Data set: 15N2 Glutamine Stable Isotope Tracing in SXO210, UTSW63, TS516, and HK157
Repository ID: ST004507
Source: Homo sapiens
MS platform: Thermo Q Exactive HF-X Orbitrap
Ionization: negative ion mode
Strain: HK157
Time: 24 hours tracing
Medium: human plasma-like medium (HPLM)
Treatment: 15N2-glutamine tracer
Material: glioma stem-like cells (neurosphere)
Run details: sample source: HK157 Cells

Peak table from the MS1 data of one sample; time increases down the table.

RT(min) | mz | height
7.77 | 112.897 | 1.0e5
7.77 | 94.908 | 8.3e4
7.77 | 435.893 | 7.5e4
7.79 | 197.939 | 7.6e5
7.79 | 283.029 | 6.4e5
7.79 | 311.912 | 4.8e5
7.79 | 94.018 | 4.7e5
7.79 | 174.964 | 4.5e5
7.79 | 361.007 | 3.7e5
7.79 | 125.006 | 3.7e5
7.79 | 406.902 | 3.5e5
7.79 | 285.989 | 3.3e5
7.79 | 306.076 | 3.0e5
7.79 | 251.945 | 3.0e5
7.79 | 224.852 | 2.8e5
7.79 | 211.931 | 2.8e5
7.79 | 102.019 | 2.6e5
7.79 | 101.072 | 2.6e5
7.79 | 333.915 | 1.9e5
7.79 | 321.966 | 1.8e5
7.79 | 125.004 | 1.8e5
7.79 | 96.015 | 1.6e5
7.79 | 282.033 | 1.6e5
7.79 | 111.947 | 1.5e5
7.79 | 168.043 | 1.5e5
7.79 | 315.854 | 1.5e5
7.79 | 217.048 | 1.4e5
7.79 | 272.089 | 1.3e5
7.79 | 391.147 | 1.3e5
7.79 | 142.051 | 1.3e5
7.79 | 176.961 | 1.2e5
7.79 | 233.934 | 1.2e5
7.79 | 196.065 | 1.2e5
7.79 | 173.967 | 1.2e5
7.79 | 81.953 | 1.1e5
7.79 | 255.898 | 1.1e5
7.79 | 132.030 | 1.1e5
7.79 | 389.786 | 1.0e5
7.79 | 412.072 | 1.0e5
7.79 | 127.015 | 8.9e4
7.79 | 129.032 | 8.7e4
7.79 | 217.089 | 7.8e4
7.79 | 300.892 | 7.2e4
7.79 | 331.828 | 6.9e4
7.79 | 137.024 | 6.1e4
7.79 | 77.631 | 4.8e4
7.79 | 96.244 | 4.4e4
7.81 | 319.006 | 7.8e5
7.81 | 405.092 | 6.2e5
7.81 | 183.035 | 4.8e5
7.81 | 87.009 | 4.4e5
7.81 | 378.097 | 3.4e5
7.81 | 379.135 | 3.2e5
7.81 | 272.999 | 2.8e5
7.81 | 492.133 | 2.5e5
7.81 | 318.051 | 2.5e5
7.81 | 299.965 | 2.5e5
7.81 | 134.894 | 2.3e5
7.81 | 328.962 | 2.2e5
7.81 | 351.976 | 2.2e5
7.81 | 168.836 | 2.2e5
7.81 | 170.833 | 1.9e5
7.81 | 239.924 | 1.9e5
7.81 | 159.984 | 1.8e5
7.81 | 318.010 | 1.8e5
7.81 | 293.175 | 1.7e5
7.81 | 173.056 | 1.5e5
7.81 | 217.023 | 1.4e5
7.81 | 224.850 | 1.3e5
7.81 | 143.009 | 1.3e5
7.81 | 172.830 | 1.2e5
7.81 | 418.000 | 1.2e5
7.81 | 344.936 | 1.2e5
7.81 | 315.041 | 1.2e5
7.81 | 170.996 | 1.2e5
7.81 | 241.921 | 1.1e5
7.81 | 150.889 | 1.1e5
7.81 | 313.857 | 9.6e4
7.81 | 109.040 | 8.4e4
7.81 | 327.181 | 8.3e4
7.81 | 371.815 | 7.8e4
7.81 | 138.019 | 7.3e4
7.81 | 137.035 | 6.4e4
7.81 | 209.029 | 6.3e4
7.81 | 161.981 | 6.2e4
7.81 | 391.784 | 5.7e4
7.81 | 300.889 | 5.2e4
7.81 | 309.170 | 5.1e4
7.82 | 195.051 | 6.0e5
7.82 | 323.037 | 4.0e5
7.82 | 132.954 | 4.0e5
7.82 | 292.058 | 3.9e5
7.82 | 173.081 | 3.1e5
7.82 | 373.812 | 1.1e5
7.82 | 576.030 | 9.0e4
7.82 | 387.789 | 6.2e4
7.84 | 145.028 | 6.7e5
7.84 | 230.045 | 9.3e4
7.84 | 134.047 | 9.1e4
7.84 | 136.891 | 7.1e4
7.84 | 159.066 | 5.4e4
7.84 | 185.082 | 4.3e4
7.84 | 456.983 | 4.1e4
7.84 | 99.045 | 3.6e4
7.86 | 145.058 | 6.1e5
7.86 | 72.993 | 5.3e5
7.86 | 146.058 | 5.2e5
7.86 | 147.066 | 3.5e5
7.86 | 145.066 | 2.8e5
7.86 | 325.125 | 2.2e5
7.86 | 260.979 | 2.1e5
7.86 | 145.071 | 2.0e5
7.86 | 220.991 | 1.5e5
7.86 | 334.912 | 1.2e5
7.86 | 84.045 | 8.4e4
7.86 | 147.068 | 8.4e4
7.86 | 291.131 | 8.3e4
7.86 | 126.031 | 8.0e4
7.86 | 295.042 | 7.9e4
7.86 | 268.800 | 6.9e4
7.86 | 394.867 | 6.8e4
7.86 | 350.885 | 5.7e4
7.86 | 282.777 | 5.5e4
7.86 | 292.927 | 4.3e4
7.88 | 218.994 | 3.5e5
7.88 | 662.102 | 1.8e5
7.88 | 262.976 | 1.5e5
7.88 | 276.952 | 1.2e5
7.88 | 145.072 | 1.2e5
7.88 | 136.991 | 1.0e5
7.88 | 720.060 | 8.7e4
7.88 | 336.908 | 8.6e4
7.88 | 341.108 | 8.0e4
7.88 | 103.040 | 6.8e4
7.88 | 318.937 | 6.8e4
7.88 | 252.038 | 6.2e4
7.88 | 147.029 | 6.1e4
7.88 | 171.066 | 5.1e4
7.88 | 185.118 | 4.0e4
7.88 | 182.020 | 3.8e4
7.90 | 101.024 | 2.5e5
7.90 | 119.947 | 2.1e5
7.90 | 227.065 | 1.8e5
7.90 | 329.086 | 1.5e5
7.90 | 371.071 | 1.3e5
7.90 | 598.012 | 6.7e4
7.90 | 278.950 | 6.6e4
7.90 | 562.035 | 6.3e4
7.90 | 73.018 | 3.6e4
7.92 | 156.990 | 7.8e5
7.92 | 167.043 | 4.3e5
7.92 | 230.039 | 2.2e5
7.92 | 319.027 | 1.3e5
7.92 | 183.017 | 8.8e4
7.92 | 225.002 | 8.2e4
7.92 | 121.944 | 6.4e4
7.92 | 243.038 | 6.3e4
7.92 | 119.011 | 5.4e4
7.92 | 578.009 | 5.1e4
7.92 | 101.042 | 3.9e4
7.92 | 407.901 | 3.8e4
7.94 | 76.970 | 2.2e5
7.94 | 249.047 | 6.7e4
7.94 | 171.031 | 4.2e4
7.96 | 156.998 | 1.2e5
7.96 | 96.977 | 7.3e4
7.96 | 89.026 | 4.2e4
7.96 | 141.013 | 3.9e4
7.96 | 234.921 | 3.9e4
7.96 | 176.983 | 3.7e4
7.98 | 299.097 | 3.1e5
7.98 | 286.912 | 2.7e5
7.98 | 95.980 | 1.0e5
7.98 | 74.962 | 6.6e4
7.98 | 155.037 | 6.1e4
7.98 | 85.004 | 5.3e4
7.98 | 94.998 | 5.1e4
7.98 | 132.043 | 4.6e4
7.98 | 174.992 | 4.3e4
7.98 | 141.048 | 4.3e4
7.98 | 222.936 | 3.8e4
7.98 | 146.987 | 3.7e4
8.00 | 114.019 | 5.0e5
8.00 | 191.002 | 3.5e5
8.00 | 156.001 | 2.0e5
8.00 | 305.011 | 1.4e5
8.00 | 288.909 | 1.3e5
8.00 | 204.978 | 1.2e5
8.00 | 95.025 | 9.3e4
8.00 | 412.031 | 7.2e4
8.00 | 146.966 | 6.0e4
8.00 | 246.981 | 5.7e4
8.00 | 212.075 | 5.5e4
8.00 | 238.910 | 4.7e4
8.00 | 167.023 | 4.0e4
8.00 | 206.976 | 3.8e4
8.00 | 223.020 | 3.8e4
8.02 | 113.035 | 7.4e5
8.02 | 285.081 | 4.3e5
8.02 | 153.028 | 2.4e5
8.02 | 216.023 | 1.6e5
8.02 | 311.109 | 1.4e5
8.02 | 235.031 | 8.2e4
8.02 | 316.879 | 7.1e4
8.02 | 251.005 | 7.0e4
8.02 | 229.023 | 4.3e4
8.02 | 318.876 | 4.0e4
8.02 | 174.962 | 3.6e4
8.04 | 231.018 | 3.5e5
8.04 | 116.972 | 3.2e5
8.04 | 232.979 | 2.3e5
8.04 | 213.049 | 2.2e5
8.04 | 243.029 | 9.9e4
8.04 | 384.957 | 7.9e4
8.04 | 262.955 | 7.6e4
8.04 | 156.028 | 6.3e4
8.04 | 220.887 | 5.0e4
8.04 | 116.959 | 4.9e4
8.04 | 156.944 | 3.9e4
8.04 | 302.890 | 3.7e4
8.06 | 154.947 | 5.2e5
8.06 | 232.924 | 4.1e5
8.06 | 235.953 | 2.0e5
8.06 | 336.898 | 1.1e5
8.06 | 174.954 | 1.1e5
8.06 | 220.944 | 7.6e4
8.06 | 131.048 | 7.0e4
8.06 | 340.924 | 6.9e4
8.06 | 287.911 | 6.6e4
8.06 | 313.931 | 5.9e4
8.06 | 233.924 | 5.7e4
8.06 | 254.961 | 4.8e4
8.06 | 155.947 | 4.5e4
8.06 | 204.913 | 4.4e4
8.06 | 268.901 | 4.1e4
8.07 | 78.959 | 5.5e5
8.07 | 173.957 | 2.0e5
8.07 | 189.077 | 5.2e4
8.07 | 282.033 | 4.9e4
8.07 | 292.891 | 4.5e4
8.07 | 94.963 | 4.1e4
8.07 | 118.951 | 4.1e4
8.09 | 128.010 | 2.1e5
8.09 | 270.101 | 1.6e5
8.09 | 275.054 | 1.1e5
8.09 | 182.032 | 1.0e5
8.09 | 204.988 | 7.2e4
8.09 | 180.944 | 3.6e4
8.11 | 146.046 | 6.6e5
8.11 | 154.025 | 4.6e5
8.11 | 203.067 | 4.1e5
8.11 | 122.985 | 2.9e5
8.11 | 244.059 | 2.5e5
8.11 | 178.972 | 1.3e5
8.11 | 367.105 | 1.1e5
8.11 | 305.044 | 9.2e4
8.11 | 241.012 | 6.1e4
8.11 | 119.011 | 5.3e4
8.11 | 157.050 | 5.2e4
8.11 | 119.037 | 4.9e4
8.11 | 101.042 | 3.9e4
8.11 | 115.920 | 3.7e4
8.11 | 286.992 | 3.7e4
8.11 | 139.975 | 3.6e4
8.13 | 182.058 | 3.9e5
8.13 | 284.098 | 2.3e5
8.13 | 218.035 | 2.2e5
8.13 | 278.000 | 1.8e5
8.13 | 161.994 | 1.5e5
8.13 | 401.991 | 1.4e5
8.13 | 511.124 | 1.3e5
8.13 | 549.080 | 9.1e4
8.13 | 220.032 | 8.8e4
8.13 | 533.106 | 7.9e4
8.13 | 527.098 | 7.5e4
8.13 | 95.976 | 7.1e4
8.13 | 489.142 | 6.9e4
8.13 | 388.013 | 6.8e4
8.13 | 152.011 | 6.3e4
8.13 | 171.139 | 6.2e4
8.13 | 292.084 | 6.2e4
8.13 | 231.098 | 5.5e4
8.13 | 89.026 | 3.9e4
8.15 | 307.074 | 5.4e5
8.15 | 288.066 | 3.5e5
8.15 | 254.078 | 2.9e5
8.15 | 231.059 | 2.1e5
8.15 | 181.015 | 2.1e5
8.15 | 635.142 | 1.8e5
8.15 | 210.088 | 1.7e5
8.15 | 664.117 | 1.5e5
8.15 | 76.520 | 1.3e5
8.15 | 72.009 | 1.2e5
8.15 | 131.035 | 1.2e5
8.15 | 160.007 | 1.1e5
8.15 | 403.555 | 7.7e4
8.15 | 208.009 | 7.1e4
8.15 | 260.088 | 6.7e4
8.15 | 403.988 | 6.5e4
8.15 | 448.017 | 6.4e4
8.15 | 76.521 | 6.4e4
8.15 | 177.034 | 6.3e4
8.15 | 423.973 | 5.2e4
8.15 | 163.991 | 5.0e4
8.15 | 133.004 | 3.9e4
8.15 | 417.965 | 3.7e4
8.17 | 350.040 | 2.7e5
8.17 | 386.017 | 1.6e5
8.17 | 228.099 | 1.5e5
8.17 | 657.124 | 1.3e5
8.17 | 346.055 | 1.1e5
8.17 | 143.046 | 1.0e5
8.17 | 186.038 | 1.0e5
8.17 | 114.936 | 6.5e4
8.17 | 410.061 | 6.4e4
8.17 | 381.988 | 6.2e4
8.17 | 138.982 | 5.3e4
8.17 | 141.020 | 5.0e4
8.17 | 185.056 | 4.0e4
8.17 | 314.062 | 4.0e4
8.17 | 256.991 | 3.7e4
8.19 | 245.077 | 3.3e5
8.19 | 366.014 | 2.5e5
8.19 | 410.050 | 1.3e5
8.19 | 695.080 | 1.3e5
8.19 | 679.106 | 1.1e5
8.19 | 651.116 | 9.6e4
8.19 | 306.048 | 8.8e4
8.19 | 543.114 | 5.9e4
8.19 | 164.980 | 5.2e4
8.19 | 329.056 | 4.4e4
8.19 | 236.030 | 4.3e4
8.19 | 160.949 | 4.0e4
8.19 | 386.977 | 3.5e4
8.21 | 174.088 | 7.6e5
8.21 | 195.051 | 5.1e5
8.21 | 146.040 | 3.0e5
8.21 | 146.053 | 1.3e5
8.21 | 673.098 | 1.0e5
8.21 | 551.023 | 9.9e4
8.21 | 299.025 | 9.3e4
8.21 | 119.059 | 6.6e4
8.21 | 351.093 | 6.2e4
8.21 | 384.985 | 6.0e4
8.21 | 210.065 | 5.4e4
8.21 | 273.070 | 4.9e4
8.23 | 497.093 | 2.7e5
8.23 | 146.035 | 2.4e5
8.23 | 519.075 | 1.9e5
8.23 | 343.123 | 8.1e4
8.23 | 121.004 | 7.0e4
8.23 | 171.031 | 6.2e4
8.23 | 297.153 | 5.0e4
8.23 | 175.061 | 4.1e4
8.25 | 535.049 | 2.9e5
8.25 | 513.067 | 2.5e5
8.25 | 240.062 | 1.2e5
8.25 | 323.037 | 9.5e4
8.25 | 170.997 | 8.4e4
8.25 | 176.010 | 8.0e4
8.25 | 285.989 | 5.7e4
8.25 | 321.087 | 5.6e4
8.25 | 529.041 | 5.6e4
8.25 | 227.983 | 5.4e4
8.25 | 252.016 | 4.5e4
8.25 | 195.906 | 4.2e4
8.25 | 155.037 | 4.1e4
8.27 | 184.001 | 5.6e5
8.27 | 204.004 | 3.8e5
8.27 | 321.037 | 1.7e5
8.27 | 406.966 | 1.2e5
8.27 | 291.083 | 1.2e5
8.27 | 380.975 | 1.1e5
8.27 | 320.011 | 1.0e5
8.27 | 85.029 | 9.9e4
8.27 | 157.062 | 7.3e4
8.27 | 157.006 | 6.2e4
8.27 | 244.023 | 6.1e4
8.27 | 149.994 | 6.1e4
8.27 | 165.058 | 5.7e4
8.27 | 534.987 | 5.2e4
8.27 | 125.001 | 5.1e4
8.27 | 243.098 | 5.0e4
8.27 | 253.005 | 4.1e4
8.27 | 259.013 | 3.6e4
8.28 | 390.992 | 5.6e5
8.28 | 147.043 | 3.5e5
8.28 | 369.010 | 3.2e5
8.28 | 544.054 | 3.0e5
8.28 | 129.019 | 2.4e5
8.28 | 250.019 | 2.4e5
8.28 | 228.049 | 2.2e5
8.28 | 560.027 | 2.0e5
8.28 | 528.080 | 1.8e5
8.28 | 224.849 | 1.7e5
8.28 | 327.997 | 1.4e5
8.28 | 193.035 | 1.1e5
8.28 | 392.991 | 1.1e5
8.28 | 249.023 | 8.2e4
8.28 | 519.013 | 7.6e4
